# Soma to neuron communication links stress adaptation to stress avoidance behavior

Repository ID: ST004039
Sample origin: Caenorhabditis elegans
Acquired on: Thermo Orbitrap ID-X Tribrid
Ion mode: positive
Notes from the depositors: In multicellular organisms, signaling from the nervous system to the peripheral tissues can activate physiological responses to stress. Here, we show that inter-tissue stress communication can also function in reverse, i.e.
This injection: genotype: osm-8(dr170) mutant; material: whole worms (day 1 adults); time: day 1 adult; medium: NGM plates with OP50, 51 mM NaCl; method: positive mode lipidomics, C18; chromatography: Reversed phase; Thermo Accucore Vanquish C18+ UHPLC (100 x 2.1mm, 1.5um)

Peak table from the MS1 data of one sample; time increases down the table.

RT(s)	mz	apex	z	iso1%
291	369.152	1.6e5	-	-
291	471.220	1.5e5	-	-
291	483.256	1.5e5	-	-
291	325.162	1.5e5	-	-
291	457.241	1.4e5	-	-
291	389.228	1.4e5	-	-
291	518.332	1.4e5	-	-
291	319.195	1.3e5	-	-
291	427.194	1.3e5	-	-
291	320.170	1.3e5	-	-
291	429.240	1.3e5	-	-
291	401.216	1.3e5	-	-
291	385.222	1.2e5	-	-
291	513.267	1.2e5	-	-
291	457.204	1.2e5	-	-
291	359.168	1.2e5	-	-
291	479.296	1.1e5	-	-
291	452.285	1.1e5	-	-
291	302.160	1.1e5	-	-
291	351.178	1.1e5	-	-
291	529.262	1.1e5	-	-
291	477.231	1.1e5	-	-
291	379.173	1.0e5	-	-
291	281.175	1.0e5	-	-
291	450.233	1.0e5	-	-
291	504.280	1.0e5	-	-
291	325.126	1.0e5	-	-
291	508.275	1.0e5	-	-
291	281.136	1.0e5	-	-
291	536.306	1.0e5	-	-
291	365.157	9.9e4	-	-
291	339.179	9.9e4	-	-
291	451.265	9.8e4	-	-
291	460.254	9.6e4	-	-
291	414.233	9.5e4	-	-
291	279.120	9.3e4	-	-
291	449.249	9.3e4	-	-
291	497.272	9.1e4	-	-
291	441.246	8.8e4	-	-
291	566.317	8.8e4	-	-
291	461.286	8.7e4	-	-
293	592.360	6.6e5	2	60
293	832.570	6.5e5	1	42
293	1183.713	6.1e5	1	63
293	380.228	4.5e5	-	-
293	385.183	3.6e5	-	-
293	449.337	3.6e5	1	40
293	295.115	3.1e5	-	-
293	339.141	3.1e5	-	-
293	348.202	3.1e5	-	-
293	353.157	3.0e5	-	-
293	868.569	2.9e5	1	53
293	399.199	2.4e5	-	-
293	367.173	2.2e5	-	-
293	455.225	2.2e5	-	-
293	443.225	2.2e5	-	-
293	450.270	2.1e5	-	-
293	499.251	2.0e5	-	-
293	431.189	1.9e5	-	-
293	439.230	1.8e5	-	-
293	337.162	1.7e5	-	-
293	810.528	1.7e5	-	-
293	382.244	1.7e5	-	-
293	419.189	1.7e5	-	-
293	811.531	1.5e5	-	-
293	383.204	1.5e5	-	-
293	437.287	1.5e5	-	-
293	473.236	1.5e5	-	-
293	309.131	1.5e5	-	-
293	1087.174	1.5e5	-	-
293	411.199	1.4e5	-	-
293	371.168	1.4e5	-	-
293	510.291	1.4e5	-	-
293	442.265	1.3e5	-	-
293	517.262	1.3e5	-	-
293	395.168	1.3e5	-	-
293	410.238	1.3e5	-	-
293	313.163	1.3e5	-	-
293	332.170	1.3e5	-	-
293	497.236	1.2e5	-	-
293	489.231	1.2e5	-	-
293	416.228	1.2e5	-	-
293	413.215	1.2e5	-	-
293	436.290	1.2e5	-	-
293	427.230	1.2e5	-	-
293	295.151	1.2e5	-	-
293	467.260	1.2e5	-	-
293	417.260	1.2e5	-	-
293	395.204	1.2e5	-	-
293	369.227	1.1e5	-	-
293	841.542	1.1e5	-	-
293	372.311	1.1e5	-	-
293	888.596	1.1e5	-	-
293	486.452	1.0e5	-	-
293	367.210	9.8e4	-	-
293	372.202	9.7e4	-	-
293	393.231	9.6e4	-	-
293	501.267	9.5e4	-	-
293	469.241	9.3e4	-	-
293	435.270	9.3e4	-	-
293	423.199	8.8e4	-	-
293	557.293	8.8e4	-	-
293	555.278	8.6e4	-	-
294	521.291	6.4e5	1	29
294	432.332	4.2e5	-	-
294	455.334	2.1e5	-	-
294	359.207	9.4e4	-	-
296	297.315	5.1e5	-	-
296	339.326	4.8e5	-	-
296	324.326	1.8e5	-	-
296	504.353	1.1e5	-	-
298	355.321	4.4e5	-	-
298	400.378	4.3e5	-	-
298	1087.676	1.9e5	-	-
298	260.149	1.2e5	-	-
298	766.501	1.2e5	-	-
298	1088.177	1.0e5	-	-
298	414.321	8.4e4	-	-
299	284.295	7.1e5	-	-
299	366.373	3.4e5	-	-
299	360.232	3.3e5	-	-
299	377.303	1.6e5	-	-
299	440.446	1.2e5	-	-
299	744.517	1.1e5	-	-
299	781.835	1.1e5	-	-
299	887.582	9.2e4	-	-
299	402.212	8.8e4	-	-
299	514.410	8.4e4	-	-
301	756.517	1.4e5	-	-
301	725.452	1.4e5	-	-
302	412.415	5.8e5	1	27
302	788.544	3.6e5	1	53
302	862.559	1.3e5	-	-
302	843.558	8.9e4	-	-
305	529.344	2.8e5	-	-
305	276.181	1.2e5	-	-
305	771.537	1.0e5	-	-
305	804.574	8.8e4	-	-
307	510.355	6.0e5	1	35
307	870.585	2.6e5	1	65
308	482.360	2.5e5	-	-
308	418.331	2.2e5	-	-
310	824.544	3.4e5	1	33
310	806.533	3.0e5	1	46
310	617.908	2.5e5	-	-
310	808.548	1.4e5	-	-
310	617.657	1.2e5	-	-
311	744.432	7.4e5	1	60
311	716.401	6.8e5	1	47
311	757.427	2.4e5	1	68
311	776.544	1.9e5	1	38
311	844.548	1.7e5	-	-
311	618.159	1.7e5	-	-
311	1234.308	1.3e5	2	163
311	721.356	1.3e5	-	-
311	786.479	1.2e5	-	-
313	766.825	4.8e5	3	134
313	377.266	3.7e5	-	-
313	575.621	3.1e5	2	57
313	575.370	3.0e5	2	69
313	823.207	2.6e5	3	125
313	433.336	1.5e5	-	-
313	909.566	1.3e5	-	-
314	1149.734	5.2e5	-	-
314	400.342	4.7e5	-	-
314	306.191	3.7e5	-	-
314	512.395	3.0e5	-	-
314	767.828	2.8e5	-	-
314	770.533	1.9e5	-	-
314	768.162	1.6e5	-	-
316	746.497	1.3e5	-	-
317	758.533	2.1e5	1	50
319	866.554	3.4e5	1	48
319	797.552	1.4e5	-	-
319	368.425	1.3e5	-	-
319	941.270	8.5e4	-	-
320	850.560	1.1e5	-	-
322	819.024	2.5e5	2	64
322	409.220	8.9e4	-	-
322	515.246	8.4e4	-	-
322	384.347	8.3e4	-	-
323	909.901	9.6e4	-	-
325	1150.236	6.8e5	2	73
325	782.533	1.7e5	1	44
326	767.493	4.9e5	-	-
326	767.828	2.9e5	-	-
326	794.533	1.7e5	1	56
326	576.374	1.1e5	-	-
326	852.575	1.0e5	-	-
328	1065.161	5.9e5	2	160
328	588.447	5.5e5	1	35
328	710.443	5.1e5	3	174
328	830.591	2.8e5	1	45
328	593.402	2.7e5	1	41
328	464.373	2.6e5	-	-
328	492.405	2.5e5	1	32
328	533.334	2.1e5	-	-
328	450.358	1.7e5	-	-
328	533.084	1.7e5	-	-
328	261.149	1.6e5	-	-
